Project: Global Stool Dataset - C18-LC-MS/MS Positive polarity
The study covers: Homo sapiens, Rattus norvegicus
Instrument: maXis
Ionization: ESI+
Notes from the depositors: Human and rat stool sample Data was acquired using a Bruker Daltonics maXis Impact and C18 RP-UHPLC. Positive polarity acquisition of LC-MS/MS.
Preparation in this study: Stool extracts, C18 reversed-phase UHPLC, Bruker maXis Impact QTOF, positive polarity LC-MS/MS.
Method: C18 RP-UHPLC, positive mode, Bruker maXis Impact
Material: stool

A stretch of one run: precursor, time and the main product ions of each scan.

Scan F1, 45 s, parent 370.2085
# Product m/z	RA
110.0707	100
111.0734	16
120.0802	29
121.0621	14
127.0852	16
129.1017	20
130.0860	21
138.0644	19
147.1128	14
155.0806	13
157.0944	17
170.1528	37
172.0037	14
173.1292	55
175.1190	14
178.1337	40
187.1794	81
197.1242	21
201.1216	15
223.1538	36
229.1181	13
250.1638	19
251.1484	19
304.1749	12
327.1664	15
343.1618	13
348.1699	19
366.1791	15

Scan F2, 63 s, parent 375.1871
# Product m/z	RA
116.0349	18
126.0888	37
127.0492	20
129.1014	21
132.1014	22
139.0523	29
141.0633	29
143.0802	37
143.1162	25
144.0825	19
146.0606	37
147.0638	19
155.1173	19
159.0789	36
169.0991	20
171.0808	20
173.1298	65
181.0586	67
186.0912	20
187.0732	36
188.0699	100
189.0748	23
199.0709	27
199.1375	20
201.1236	43
211.1114	27
217.0823	32
295.1410	23

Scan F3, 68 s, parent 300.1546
# Product m/z	RA
95.0635	5
110.0703	10
119.0333	9
120.0809	6
129.1013	10
136.0615	100
137.0621	9
138.0897	6
146.0609	17
147.1091	7
149.1156	5
153.0630	7
156.0101	7
156.0779	13
159.0917	11
166.0819	9
172.0058	6
181.0656	9
182.1264	6
185.0299	6
185.0701	8
185.1621	7
188.0715	28
209.0258	8
213.0757	6
229.0408	9
271.0760	8
283.1333	5

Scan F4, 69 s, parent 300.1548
# Product m/z	RA
83.9622	3
98.9239	4
110.0700	5
118.0627	7
119.0332	4
129.1009	4
130.1225	4
136.0616	100
137.0614	16
139.0237	5
143.0632	6
144.0810	6
146.0606	10
153.9935	4
156.0084	3
160.0739	5
170.0567	4
174.0204	4
188.0692	21
189.1239	5
194.0375	4
195.0106	5
208.1394	4
223.1529	4
229.1557	7
233.1381	4
236.1249	4
271.0764	6

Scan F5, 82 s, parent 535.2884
# Product m/z	RA
71.0316	4
126.0580	5
129.1007	7
144.0800	100
145.0835	17
147.0788	4
155.0808	20
156.0767	6
161.1077	12
167.0789	4
173.1293	8
181.0558	5
201.1233	5
205.1000	4
211.0667	5
215.1403	4
224.1359	5
225.0990	4
231.0987	5
244.1272	9
252.1287	7
254.1547	4
272.1627	7
283.1790	8
335.1631	5
403.1554	4
477.2818	4
526.2947	5

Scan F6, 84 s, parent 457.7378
# Product m/z	RA
136.0769	23
137.0789	25
140.0816	56
141.0633	23
144.0823	92
169.0594	22
171.0754	22
173.0933	36
175.1211	65
181.0604	24
183.1474	38
185.0567	22
187.1077	31
197.1309	34
201.1215	25
211.1376	26
214.1206	23
216.0938	28
229.1615	25
242.1133	24
245.1146	33
255.1043	32
255.1453	32
272.1708	100
308.1678	34
312.6749	27
324.1569	23
385.2555	29

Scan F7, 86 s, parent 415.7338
# Product m/z	RA
110.0704	80
129.1017	58
144.0808	35
157.0968	28
164.1166	46
167.0826	20
169.0949	25
171.1125	39
173.0912	25
176.0795	18
184.1034	20
185.0900	18
185.1631	74
199.1071	22
209.1391	100
213.1205	19
213.1584	47
215.1398	51
226.1162	36
229.1539	35
230.1131	24
237.1349	29
244.1275	50
245.1134	23
248.1590	25
284.1254	34
312.1905	19
371.1557	33

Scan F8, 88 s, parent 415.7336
# Product m/z	RA
110.0710	73
129.1023	76
141.1016	19
144.0795	40
157.0965	30
159.0773	19
164.1165	24
169.1367	19
171.1125	37
173.0907	34
173.1264	27
185.0908	31
185.1644	81
209.0907	20
209.1389	100
213.0876	31
213.1593	35
215.1396	43
216.1385	27
226.1190	37
229.1538	42
230.1138	29
237.1321	38
238.1203	28
244.1296	49
284.1247	43
334.1484	32
412.2189	25

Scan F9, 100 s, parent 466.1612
# Product m/z	RA
102.0522	24
110.0738	28
120.0806	44
130.0640	24
136.0747	20
143.0782	21
145.1534	19
159.0895	21
159.1146	18
169.0977	51
173.0930	20
173.1266	34
187.0752	20
189.0841	18
195.1117	18
203.0778	22
231.0969	20
235.0692	22
244.1641	19
257.1974	25
260.1373	21
284.0530	20
286.0058	22
288.1152	19
295.1312	18
298.0729	25
425.1510	25
466.1599	100

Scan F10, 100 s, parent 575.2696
# Product m/z	RA
169.0954	40
181.0612	25
186.1242	97
197.0927	26
214.1185	100
215.1014	42
217.0807	84
217.1338	42
226.1171	25
244.1294	32
245.0766	69
245.1317	25
247.1220	30
253.0805	25
270.1045	27
280.1360	35
284.1234	28
311.1347	39
316.1469	26
325.0867	25
329.1487	33
330.1436	32
331.1623	34
344.1432	28
372.1396	32
393.2230	37
428.2141	39
458.1777	24

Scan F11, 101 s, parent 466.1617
# Product m/z	RA
120.0793	35
127.0864	34
129.1011	32
136.0750	18
143.0788	25
150.0604	18
166.0883	17
169.0978	100
170.0956	22
173.1461	16
183.0602	21
183.1150	19
184.1131	17
198.1570	18
201.0657	19
203.0992	25
216.0921	16
240.1704	17
241.0958	18
257.1970	37
298.0663	19
300.1607	19
325.1464	23
335.1336	19
338.0971	26
355.1274	20
448.1425	19
466.1614	62

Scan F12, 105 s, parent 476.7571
# Product m/z	RA
110.0693	100
129.1001	24
130.0878	21
138.0650	24
143.1161	32
162.0593	23
164.1179	30
166.0610	51
175.0819	24
187.0726	22
195.0082	27
198.0742	23
201.1226	23
209.1400	24
217.1195	22
220.1079	40
227.1051	32
229.1179	32
237.1307	37
245.0833	23
246.1478	23
258.1402	23
270.1110	23
295.1480	23
314.1696	26
352.1877	26
427.2220	40
427.7290	36

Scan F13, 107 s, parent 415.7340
# Product m/z	RA
129.1015	53
141.0664	22
141.1010	31
157.0958	45
169.0980	18
173.0563	25
173.1270	14
185.0910	48
185.1638	100
186.1669	15
187.0683	18
199.1808	21
209.0940	23
213.1582	31
226.1174	51
227.1151	16
229.1545	44
230.1565	22
238.1157	19
244.1294	47
248.1605	20
256.1286	26
266.1395	15
284.1228	46
345.1737	14
363.1836	16
371.1538	21
412.2162	23

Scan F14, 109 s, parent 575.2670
# Product m/z	RA
102.0550	9
127.0883	10
141.1020	25
155.0790	11
169.0981	24
171.0760	10
186.1226	100
187.1254	27
189.0890	9
197.0906	16
201.1275	9
214.1175	48
217.0823	29
226.1183	8
229.1190	24
245.0781	41
267.1044	9
270.1051	10
280.1399	13
295.0894	11
296.0907	9
312.1164	18
329.1479	17
344.1452	12
354.1259	10
362.1537	10
458.1860	13
471.2043	12

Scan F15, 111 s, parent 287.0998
# Product m/z	RA
93.0453	13
95.0634	12
105.0667	20
107.0478	92
110.0708	100
111.0431	11
111.0732	25
112.0739	10
115.0852	12
116.0684	12
123.0253	10
129.1002	10
136.0794	11
143.1171	18
152.0760	9
156.0762	36
157.1077	9
162.9838	25
165.1408	9
180.9947	17
190.0463	12
190.9900	18
192.0773	26
204.0097	22
209.1049	21
225.0934	12
236.1461	11
280.1375	13

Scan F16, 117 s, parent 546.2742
# Product m/z	RA
110.0698	21
129.1040	29
136.0746	23
148.0631	39
159.0762	25
171.0774	22
173.1289	19
185.1622	29
187.0704	100
187.1072	17
188.1084	21
201.1207	22
203.1037	22
218.1111	19
230.1083	19
242.0741	17
247.1270	34
267.1300	20
268.1381	26
275.1092	19
277.0828	24
277.1505	17
284.0761	17
300.1556	53
301.1511	19
318.6901	17
364.1338	16
364.2134	18

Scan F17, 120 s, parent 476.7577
# Product m/z	RA
110.0699	97
129.1019	28
130.0853	28
147.1128	57
159.0889	24
164.1193	25
166.0599	91
183.1117	34
195.0111	36
199.1072	40
201.1217	25
209.1394	53
220.1056	35
221.1043	22
223.1560	51
227.1012	71
229.1166	38
237.1343	100
240.1356	28
251.1502	45
258.1436	45
276.1509	40
290.1617	28
328.1499	22
352.1971	32
387.1917	26
427.2213	43
476.7577	21

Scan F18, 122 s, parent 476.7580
# Product m/z	RA
110.0708	100
116.0692	15
129.1019	30
130.0847	30
147.1122	35
164.1190	27
166.0609	65
171.1129	15
176.1150	15
178.1337	31
195.0118	27
199.1069	30
201.1218	22
209.1397	35
215.1328	18
220.1083	31
223.1526	15
227.1005	22
237.1337	77
238.1379	15
251.1487	41
258.1443	23
276.1564	20
290.1585	21
328.1490	17
350.2129	15
352.1941	25
356.1411	22

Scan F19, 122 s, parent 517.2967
# Product m/z	RA
141.0656	41
142.1246	35
152.1072	31
158.0928	100
171.0776	36
173.0900	31
186.0856	92
187.1419	30
189.1041	29
195.1141	37
197.1275	85
198.1294	29
213.0841	30
215.1375	89
216.0991	80
223.1079	45
227.0978	31
229.1547	28
231.0970	52
237.1309	49
243.1316	32
253.0981	40
287.1372	41
303.1618	37
311.1704	69
329.1819	41
341.1768	29
400.2149	33

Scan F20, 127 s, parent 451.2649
# Product m/z	RA
104.0540	17
110.0702	28
120.0807	31
136.0839	42
159.0094	24
164.0841	18
166.0573	34
181.1068	63
182.1055	17
192.0748	61
193.0796	21
195.0300	17
209.1025	100
209.1353	25
210.1076	19
213.0865	24
219.1256	29
223.1606	21
229.1266	19
230.1149	52
234.0207	29
237.1325	30
242.0691	19
247.1145	21
251.1484	22
275.0460	17
308.1714	29
353.1585	17

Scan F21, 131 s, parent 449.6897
# Product m/z	RA
110.0707	47
120.0799	7
130.0488	8
136.0856	18
166.0609	23
173.1281	12
181.1082	43
192.0758	35
193.0784	7
195.0776	6
201.1183	8
209.1029	100
209.1381	10
210.1071	14
212.1005	8
213.0862	18
213.1213	7
219.1243	13
220.1051	7
229.1123	7
230.1120	26
235.1182	6
237.1367	11
247.1150	9
275.0471	7
308.1714	14
352.1642	9
423.2026	8

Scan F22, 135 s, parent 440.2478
# Product m/z	RA
110.0728	100
127.0856	34
129.1013	24
130.0555	24
143.1204	32
155.0813	54
156.0773	34
166.0927	22
167.0800	28
167.1212	23
171.0788	27
183.1457	22
184.1044	29
195.1129	24
199.1061	28
205.1274	22
212.1070	22
213.0878	23
215.1370	22
229.1537	77
252.1331	22
268.1231	21
308.1405	22
309.1425	24
310.1425	21
326.1427	26
347.1969	23
438.2030	29

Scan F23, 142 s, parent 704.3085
# Product m/z	RA
129.1008	6
171.0763	10
173.0539	6
201.1228	9
211.0714	11
229.0810	6
231.0971	100
232.1002	10
256.0945	8
274.1028	9
286.1400	18
287.1429	9
326.0973	11
332.1448	16
337.1505	8
342.1632	9
343.1248	17
355.1602	15
361.1358	6
383.1541	16
411.1883	9
428.2141	8
438.1976	6
456.2054	30
457.2120	9
474.2204	16
668.2831	10
704.3123	9

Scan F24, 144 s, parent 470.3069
# Product m/z	RA
110.0738	18
120.0789	15
127.0850	21
129.1021	27
136.0758	19
141.1010	22
166.0840	17
175.1156	33
185.1007	30
187.1102	21
195.0759	16
197.1286	17
200.1365	20
203.0676	19
211.1521	26
212.1014	23
222.1198	16
229.1531	51
239.1497	100
240.1469	24
244.1266	22
255.1454	21
256.1733	32
257.1722	20
274.1833	16
338.2169	24
373.2513	19
470.3066	70

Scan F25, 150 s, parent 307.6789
# Product m/z	RA
93.0421	8
95.0614	10
110.0237	6
110.0709	100
112.0861	8
138.0670	8
153.1019	5
155.1209	5
156.0724	5
157.0768	6
167.0778	6
172.9941	28
175.1165	5
178.1332	56
179.1358	12
181.0685	5
191.0042	29
206.1279	13
209.0156	17
223.1546	38
224.1582	12
239.1476	7
250.1663	8
251.1484	21
252.1503	6
259.1501	6
264.1886	6
304.1785	7

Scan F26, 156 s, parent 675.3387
# Product m/z	RA
126.0526	11
127.0851	14
129.1009	53
130.1027	12
136.0746	9
138.0564	10
155.0824	19
171.0757	11
186.1228	27
187.0723	9
189.0863	100
190.0876	8
226.1177	9
227.1035	10
227.1388	12
244.1300	9
252.1322	8
268.1272	9
311.1624	13
369.1740	8
452.2598	9
509.2740	10
525.2248	9
533.7568	11
534.2604	8
619.3084	11
653.3235	22
675.3338	27

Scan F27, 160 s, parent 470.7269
# Product m/z	RA
110.0712	19
133.0599	20
136.0753	49
140.0804	21
143.0436	17
158.0923	19
167.0796	25
171.0759	25
175.1177	67
182.0785	22
183.1132	24
184.1068	17
185.0561	83
195.0398	17
195.0748	33
201.1221	51
203.0661	69
212.1025	61
229.1180	36
229.1550	35
231.0599	29
255.1443	64
272.1712	100
299.1812	20
325.1863	19
338.6732	30
385.2563	25
465.2438	21

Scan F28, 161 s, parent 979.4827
# Product m/z	RA
126.0560	10
138.0556	11
144.0691	8
168.0662	16
169.1316	6
186.0723	17
187.0768	6
204.0858	34
205.0902	15
217.1135	6
242.1105	7
301.1538	6
339.2010	10
366.1348	10
367.2020	11
424.2210	11
438.2405	6
483.2182	7
497.2702	7
554.2699	7
609.3043	6
667.3367	38
668.3450	15
679.3466	15
736.3616	11
750.3520	6
795.3922	6
979.4827	100

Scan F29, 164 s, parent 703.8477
# Product m/z	RA
129.1009	29
138.0567	21
143.1170	29
155.0816	19
169.0987	16
171.0767	43
171.1098	16
186.1222	42
189.0866	100
226.1181	20
229.1538	30
257.1592	14
268.1270	24
339.1660	28
368.1903	16
396.1526	61
396.1827	38
397.1664	15
445.2379	13
493.2354	18
534.2660	13
556.2681	16
566.2935	13
618.7940	73
619.2949	38
619.7991	33
620.3027	14
653.3242	26

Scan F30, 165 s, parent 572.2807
# Product m/z	RA
110.0713	46
111.0751	6
117.0655	9
120.0789	6
129.1013	6
145.0606	11
155.0833	6
156.0765	100
157.0783	11
171.0776	6
187.1055	11
215.1390	16
216.0963	6
227.1018	14
229.1537	9
230.1120	27
237.1319	6
243.1331	7
244.1307	6
255.1459	20
259.1040	6
287.1488	5
331.1561	7
360.1513	7
428.2106	6
481.2385	11
563.7703	5
572.2796	31

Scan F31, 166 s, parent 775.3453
# Product m/z	RA
126.0550	9
138.0537	31
156.0769	7
168.0616	12
171.0730	10
185.0907	8
186.0740	18
187.1088	9
189.0865	9
204.0847	25
205.0878	7
213.0873	23
286.1381	12
302.1343	100
303.1342	18
343.1265	11
355.1600	7
366.1348	8
403.1767	9
428.2052	10
438.1984	7
439.1894	8
454.1924	13
456.2092	21
474.2179	14
475.2206	9
739.3252	8
775.3425	14

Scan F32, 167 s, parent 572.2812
# Product m/z	RA
110.0710	58
111.0736	7
117.0668	8
120.0807	6
129.1035	6
145.0605	8
155.0809	5
156.0764	100
157.0787	7
171.0755	6
172.0730	6
185.0904	5
187.1066	17
199.1063	6
215.1389	7
216.0985	5
227.1032	7
229.1142	5
229.1535	6
237.1344	6
255.1457	17
259.1014	8
287.1510	9
342.1401	5
360.1494	5
437.2509	5
481.2407	7
572.2809	20

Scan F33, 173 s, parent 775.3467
# Product m/z	RA
145.0597	4
171.0753	9
183.1110	5
185.0924	4
201.1239	5
205.0822	6
213.0865	17
229.0841	5
258.1445	5
284.1580	4
286.1382	14
302.1341	100
303.1371	16
326.0959	11
337.1515	4
343.1269	7
355.1598	12
403.1801	17
404.1852	4
411.1869	7
428.2160	6
438.1963	5
454.1901	7
456.2087	17
457.2107	4
474.2189	12
739.3333	4
775.3464	6

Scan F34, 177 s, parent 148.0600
# Product m/z	RA
104.0540	6
105.0357	7
107.0487	100
108.0517	6
119.0499	8
120.0758	9
121.0667	12
128.0549	17
129.0570	9
130.0185	7
131.0498	8
131.9980	8
132.0549	6

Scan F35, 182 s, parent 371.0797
# Product m/z	RA
95.0585	15
110.0709	100
120.0809	63
129.0681	28
129.1015	38
130.0858	18
131.0814	24
132.9950	15
136.0811	20
156.0769	83
157.0627	15
161.0269	14
166.0892	19
179.0373	15
196.1417	24
197.1270	27
205.0164	54
214.1529	14
217.0832	14
223.0276	70
224.0297	14
235.0859	17
241.0391	53
241.0791	17
253.0904	19
269.1579	33
298.1387	14
353.1678	15

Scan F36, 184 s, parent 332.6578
# Product m/z	RA
91.0545	5
107.0491	9
110.0714	45
111.0741	4
119.0492	8
120.0809	23
135.0671	7
136.0754	72
137.0787	10
146.0603	3
156.0768	100
157.0800	6
166.0598	7
174.0912	16
176.1060	4
180.0352	3
191.1259	3
192.1021	13
207.1226	7
235.1194	28
237.1232	19
238.1259	4
253.1285	18
283.1422	3

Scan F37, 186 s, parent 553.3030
# Product m/z	RA
127.0854	44
136.0751	25
143.0813	48
155.0807	49
171.0761	100
171.1127	41
183.1492	94
199.1070	53
199.1442	29
207.1132	38
211.1424	21
221.1118	27
227.1370	26
240.1699	28
244.1256	22
253.0935	28
268.1276	30
318.1660	71
325.1873	26
353.2155	36
411.7278	49
412.2288	23
425.2124	26
442.2411	20
496.7591	55
497.2621	56
497.7624	22
553.3026	40

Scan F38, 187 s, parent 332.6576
# Product m/z	RA
103.0530	5
107.0492	9
110.0712	48
113.0705	4
119.0490	8
120.0805	37
135.0684	13
136.0755	51
137.0780	5
146.0591	6
156.0763	100
157.0787	8
166.0593	5
171.1482	9
174.0920	14
175.0906	4
183.1485	7
192.1012	14
193.0979	6
199.1463	4
207.1232	6
211.1435	7
217.1314	4
235.1187	34
236.1202	5
237.1224	18
253.1287	12
309.1259	4

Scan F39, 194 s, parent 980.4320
# Product m/z	RA
138.0548	38
147.0769	20
159.0920	58
186.0762	19
187.1058	24
204.0867	62
260.1349	31
288.1549	52
291.1284	50
366.1392	25
414.2040	19
420.1753	21
456.2225	45
474.2328	31
486.2141	28
489.1931	19
490.1877	19
507.2037	100
543.2608	20
573.2317	27
654.2897	19
672.2988	24
690.3167	20
693.2839	23
777.3327	25
794.3275	35
816.3488	21
980.4300	81

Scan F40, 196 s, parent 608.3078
# Product m/z	RA
120.0796	22
127.0876	24
129.1016	21
155.0806	26
171.0768	13
173.0874	13
173.1278	13
185.0910	21
186.0879	29
201.1242	15
204.0853	15
215.1388	100
217.0851	17
229.1514	24
233.1640	21
242.1475	20
245.1131	15
257.1225	13
261.1569	14
272.1589	17
279.1343	26
285.1591	13
302.1490	43
318.1818	18
350.1313	15
483.2615	16
491.7663	13
606.3167	14

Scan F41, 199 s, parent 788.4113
# Product m/z	RA
138.0537	26
169.1309	39
185.0898	24
186.0836	32
195.1078	21
197.1268	53
201.1239	22
204.0867	48
215.1384	34
241.0725	21
244.1228	28
284.1199	22
299.1741	33
301.1462	20
316.1838	100
317.1825	20
339.1664	20
340.1456	30
341.1821	22
403.2169	22
414.1910	22
415.2146	34
428.2118	19
437.2097	23
455.2180	42
473.2318	31
771.4020	20
788.4121	58

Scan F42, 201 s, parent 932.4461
# Product m/z	RA
126.0535	10
138.0553	16
155.0809	12
168.0642	14
169.1325	25
204.0882	15
215.1331	11
226.1176	28
254.1485	10
282.1441	19
297.1919	43
325.1867	50
326.1911	12
354.2131	13
366.1384	16
382.2075	17
396.1863	11
414.1978	100
415.2024	20
479.2605	13
535.2501	11
584.2649	33
593.3013	12
649.3300	29
663.3037	11
681.3171	44
682.3210	11
916.4618	12

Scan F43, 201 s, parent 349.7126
# Product m/z	RA
112.0863	5
113.0699	6
115.0866	9
116.0711	3
143.0820	4
157.1059	4
169.1336	6
183.1483	6
185.1023	18
194.1172	8
196.0610	5
196.1429	5
208.1427	4
211.1494	14
212.1535	4
215.1389	5
216.1390	3
228.1765	6
236.1420	4
253.1656	100
254.1694	9
256.1792	4
270.1926	26
271.1963	7
282.1966	4
295.1272	3
299.2168	6
341.2649	9

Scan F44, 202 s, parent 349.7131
# Product m/z	RA
110.0706	5
112.0863	10
113.0706	5
115.0860	8
118.0856	4
120.0823	6
129.1024	4
131.1163	5
157.1088	5
167.0926	9
169.1314	8
185.1017	15
195.0745	7
196.0587	8
209.1735	4
211.1508	8
212.1534	5
215.1385	11
225.1706	6
239.1459	5
253.1655	100
254.1678	18
270.1918	22
282.1894	6
284.1717	6
295.1289	7
299.2185	10
341.2629	9

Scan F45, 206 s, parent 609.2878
# Product m/z	RA
120.0805	100
121.0837	7
143.1181	11
171.1122	15
188.1441	9
203.0654	9
203.1376	10
207.1133	20
217.0957	10
235.1068	18
258.1443	11
260.0872	44
275.1740	12
286.1390	17
303.1697	11
327.1655	13
332.1240	14
345.1770	14
350.1345	14
373.1713	10
407.1555	29
418.1945	8
474.2333	8
492.2455	36
493.2452	13
502.2285	7
520.2399	14
609.2859	8

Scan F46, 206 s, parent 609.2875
# Product m/z	RA
120.0810	100
121.0849	9
143.1170	15
171.1123	7
173.1291	8
188.1420	9
203.0663	11
203.1384	9
207.1118	26
217.0971	8
235.1070	19
258.1440	11
260.0871	36
275.1752	16
286.1384	15
303.1694	10
327.1661	12
332.1240	12
345.1761	15
350.1339	8
373.1704	14
407.1563	24
408.1577	8
474.2355	8
492.2437	29
493.2468	9
520.2405	9
609.2850	8

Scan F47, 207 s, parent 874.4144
# Product m/z	RA
185.0907	3
189.1218	4
213.0868	19
258.1446	3
284.1231	17
286.1374	8
326.0977	4
342.1660	3
343.1224	5
355.1598	6
355.1915	3
383.1916	6
401.2022	100
402.2051	18
403.2057	4
411.1855	4
428.2130	4
438.1955	3
456.2084	15
457.2101	4
474.2176	6
502.2480	13
553.2573	5
614.2773	5
757.3340	6
838.3909	4
874.4138	15

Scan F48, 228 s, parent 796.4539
# Product m/z	RA
120.0800	20
136.0775	24
138.0530	28
157.0932	19
173.0892	36
173.1285	21
174.1231	20
185.0921	31
209.0890	22
215.1349	22
229.1524	67
244.1248	30
244.1672	19
286.1301	23
339.2097	25
341.1809	100
353.2197	21
357.2113	36
412.2085	27
412.2549	41
440.2483	76
441.2545	21
457.2796	24
512.2509	21
550.2963	24
568.3074	86
569.3069	34
796.4536	91

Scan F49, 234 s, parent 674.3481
# Product m/z	RA
110.0703	18
120.0790	5
133.0604	9
136.0730	6
143.1166	5
173.0913	5
187.1057	12
197.1285	6
201.1217	7
203.0524	7
213.0874	13
215.1036	5
215.1387	6
229.1532	6
230.1133	100
231.1146	20
244.1290	10
245.1340	5
253.1317	5
284.1581	5
329.1782	6
437.1893	4
437.2596	6
449.1907	5
454.2272	7
465.2520	5
493.1803	7
566.2994	5

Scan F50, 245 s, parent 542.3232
# Product m/z	RA
110.0700	6
120.0810	6
129.1011	15
136.0767	5
155.0810	4
173.0911	20
183.1483	11
185.1638	16
186.1238	9
197.1294	4
199.1072	15
201.0866	20
211.1427	12
213.1586	6
215.1389	7
227.1022	20
229.1541	100
230.1592	14
233.1492	5
283.1394	6
300.1636	6
340.1862	7
413.2510	6
427.2531	13
428.2577	6
436.2476	9
436.7506	5
526.3330	5

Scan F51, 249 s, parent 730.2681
# Product m/z	RA
244.1266	3
244.1647	4
326.2052	4
422.1582	100
423.1617	24
424.1656	7
730.2667	10
